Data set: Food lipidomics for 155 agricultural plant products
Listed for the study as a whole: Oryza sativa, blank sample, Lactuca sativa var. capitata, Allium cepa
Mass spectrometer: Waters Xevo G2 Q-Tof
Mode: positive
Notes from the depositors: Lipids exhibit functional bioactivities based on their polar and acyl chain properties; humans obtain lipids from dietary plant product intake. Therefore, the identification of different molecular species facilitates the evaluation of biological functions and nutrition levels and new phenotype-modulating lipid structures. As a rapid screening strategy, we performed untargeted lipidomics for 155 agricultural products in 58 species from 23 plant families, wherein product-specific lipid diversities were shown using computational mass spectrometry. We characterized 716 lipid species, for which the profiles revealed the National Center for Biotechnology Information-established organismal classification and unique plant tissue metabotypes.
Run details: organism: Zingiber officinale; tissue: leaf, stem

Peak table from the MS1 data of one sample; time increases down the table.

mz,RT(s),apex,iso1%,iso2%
398.2858,47,1.2e3,-,-
268.1934,47,1.0e3,-,-
396.2460,47,8.2e2,-,-
413.3061,47,5.0e2,-,-
179.0735,49,5.7e2,-,-
289.1846,49,5.5e2,-,-
219.1726,49,3.8e2,-,-
199.1705,49,3.5e2,-,-
351.2174,50,1.6e3,23,-
147.0825,50,1.2e3,-,-
291.1615,50,1.0e3,-,-
277.2186,50,3.4e2,-,-
369.2487,52,1.7e3,-,-
384.2698,52,1.6e3,-,-
152.0824,52,7.4e2,-,-
441.2804,52,5.6e2,-,-
391.1830,52,4.6e2,-,-
179.1088,52,4.5e2,-,-
317.2158,52,3.2e2,-,-
245.1921,53,1.3e3,-,-
197.1561,53,1.2e3,-,-
155.1452,53,6.6e2,-,-
363.2162,53,3.2e2,-,-
602.3294,54,5.5e2,-,-
182.9860,54,3.1e2,-,-
243.1777,55,9.1e2,-,-
170.1309,55,5.3e2,-,-
122.0710,55,4.6e2,-,-
229.1579,55,3.8e2,-,-
439.2777,56,9.5e2,-,-
440.3081,56,7.8e2,-,-
107.0532,56,5.9e2,-,-
169.1274,56,4.6e2,-,-
227.1669,56,3.1e2,-,-
303.1994,58,9.3e2,-,-
197.0030,58,4.8e2,-,-
441.2989,58,4.2e2,-,-
203.1131,59,3.5e2,-,-
404.2223,59,3.4e2,-,-
164.0832,59,3.4e2,-,-
221.1185,60,1.1e3,-,-
440.2897,60,8.8e2,-,-
419.1874,60,7.3e2,-,-
373.2025,60,5.4e2,-,-
203.1093,60,4.4e2,-,-
425.2661,60,3.8e2,-,-
197.0086,60,3.5e2,-,-
382.2611,62,1.0e3,-,-
217.1623,62,4.1e2,-,-
147.9271,62,3.5e2,-,-
319.2287,63,1.4e3,-,-
289.1793,63,3.2e2,-,-
295.2276,64,6.6e2,-,-
171.1520,64,6.3e2,-,-
260.1996,64,6.0e2,-,-
315.1895,64,5.5e2,-,-
277.2176,64,3.2e2,-,-
354.2210,65,9.0e2,-,-
496.2747,65,8.0e2,-,-
161.0985,65,5.7e2,-,-
355.1541,65,3.8e2,-,-
646.3542,65,3.5e2,-,-
299.2007,65,3.4e2,-,-
481.2568,65,6.8e2,-,-
288.2505,65,6.3e2,-,-
153.1307,65,4.8e2,-,-
279.1956,65,4.5e2,-,-
263.2034,66,1.5e3,-,-
313.1454,66,9.9e2,15,-
199.1709,66,4.6e2,-,-
292.1620,67,1.4e3,-,-
306.2120,67,1.3e3,-,-
147.0470,67,3.1e2,-,-
191.1097,70,1.6e3,-,-
277.2126,70,1.4e3,16,-
221.1562,70,8.6e2,-,-
413.2162,70,5.4e2,-,-
468.2995,70,4.6e2,-,-
163.1546,70,4.1e2,-,-
455.3161,72,1.1e3,-,-
395.2432,72,8.6e2,-,-
197.1537,76,5.0e2,-,-
302.2147,76,3.4e2,-,-
122.0690,76,3.4e2,-,-
209.0841,76,8.4e2,-,-
188.9605,76,5.9e2,-,-
246.1949,77,1.3e3,-,-
345.2087,77,9.1e2,-,-
191.0697,77,4.3e2,-,-
197.0076,77,3.4e2,-,-
205.0874,77,1.3e3,-,-
351.2528,77,1.3e3,-,-
345.2382,77,1.2e3,-,-
357.2425,77,7.3e2,-,-
323.2213,77,6.8e2,-,-
150.0279,77,4.7e2,-,-
345.2044,78,7.5e2,-,-
316.2834,78,6.2e2,-,-
149.9330,78,6.0e2,-,-
320.2324,78,3.4e2,-,-
527.2982,78,3.2e2,-,-
279.1591,78,1.7e3,-,-
265.1468,78,5.6e2,-,-
354.2663,78,4.3e2,-,-
368.2745,78,7.7e2,-,-
357.2370,78,7.2e2,-,-
153.1275,78,4.8e2,-,-
518.3247,79,1.2e3,-,-
167.0379,79,4.5e2,-,-
408.2695,79,4.2e2,-,-
394.2640,79,3.8e2,-,-
191.0719,80,4.1e2,-,-
497.2782,80,3.7e2,49,-
151.1127,80,3.3e2,-,-
468.2815,81,9.3e2,-,-
121.0633,81,5.2e2,-,-
303.2353,81,5.1e2,-,-
327.1619,81,3.4e2,-,-
137.0616,81,1.4e3,-,-
297.1499,81,1.0e3,-,-
147.9329,81,6.7e2,-,-
389.2128,81,4.8e2,-,-
373.2354,82,1.2e3,-,-
332.2261,82,6.4e2,-,-
179.0715,82,1.0e3,-,-
317.2487,82,7.8e2,-,-
410.3272,82,5.5e2,-,-
153.1315,82,5.0e2,-,-
497.2878,82,3.8e2,-,-
396.3093,82,3.7e2,-,-
351.2406,83,5.4e2,-,-
343.2256,83,3.9e2,-,-
319.2307,83,5.7e2,-,-
315.1605,83,4.6e2,-,-
468.2859,84,1.2e3,21,-
197.0029,84,5.0e2,-,-
169.1244,84,3.2e2,-,-
149.9349,84,7.3e2,-,-
371.2590,84,6.3e2,-,-
182.9901,84,3.8e2,-,-
465.2663,84,4.8e2,44,-
575.1912,84,3.4e2,-,-
190.9587,85,6.7e2,-,-
227.2001,85,4.4e2,-,-
144.9840,85,4.4e2,-,-
277.2134,85,4.1e2,-,-
301.2171,85,9.9e2,-,-
171.1505,85,8.7e2,-,-
190.9635,86,4.7e2,-,-
319.2266,86,4.6e2,-,-
277.2199,86,3.1e2,-,-
389.2754,86,3.5e2,-,-
518.3242,86,6.2e2,-,-
304.2035,86,3.6e2,-,-
147.9326,87,6.8e2,-,-
243.1820,87,3.5e2,-,-
169.1283,87,4.2e2,-,-
349.2410,87,9.1e2,-,-
365.2456,87,7.2e2,-,-
277.2135,88,3.6e2,-,-
135.1178,88,3.4e2,-,-
372.2649,88,7.2e2,-,-
295.2233,88,3.4e2,-,-
426.2874,88,1.4e3,-,-
261.1877,88,8.3e2,-,-
393.2384,88,1.1e3,26,-
402.2917,88,5.5e2,-,-
432.2984,88,4.4e2,-,-
177.0545,88,3.2e2,-,-
187.1491,89,3.4e2,-,-
163.0770,89,1.2e3,-,-
318.3020,89,1.1e3,-,-
360.2654,89,8.5e2,-,-
277.2189,89,6.4e2,-,-
399.2465,89,5.3e2,-,-
207.1762,89,3.8e2,-,-
423.2503,89,9.6e2,-,-
399.2522,89,6.6e2,-,-
389.2754,89,5.3e2,-,-
215.1817,89,3.9e2,-,-
241.1998,89,3.2e2,-,-
401.2687,89,1.6e3,-,-
189.1654,89,1.4e3,15,-
203.1818,89,6.6e2,-,-
367.2683,89,5.8e2,-,-
408.3086,89,4.9e2,-,-
427.2866,89,4.7e2,-,-
303.2301,89,3.6e2,-,-
205.1577,89,3.5e2,-,-
329.2472,90,1.3e3,-,-
393.2427,90,9.5e2,34,-
153.1268,90,6.6e2,-,-
335.2349,91,9.0e2,-,-
532.3488,91,5.9e2,39,-
434.2913,91,5.7e2,-,-
190.9608,91,5.0e2,-,-
332.2261,91,4.2e2,-,-
147.0817,93,1.5e3,-,-
387.2156,93,1.4e3,-,-
171.1562,93,4.9e2,-,-
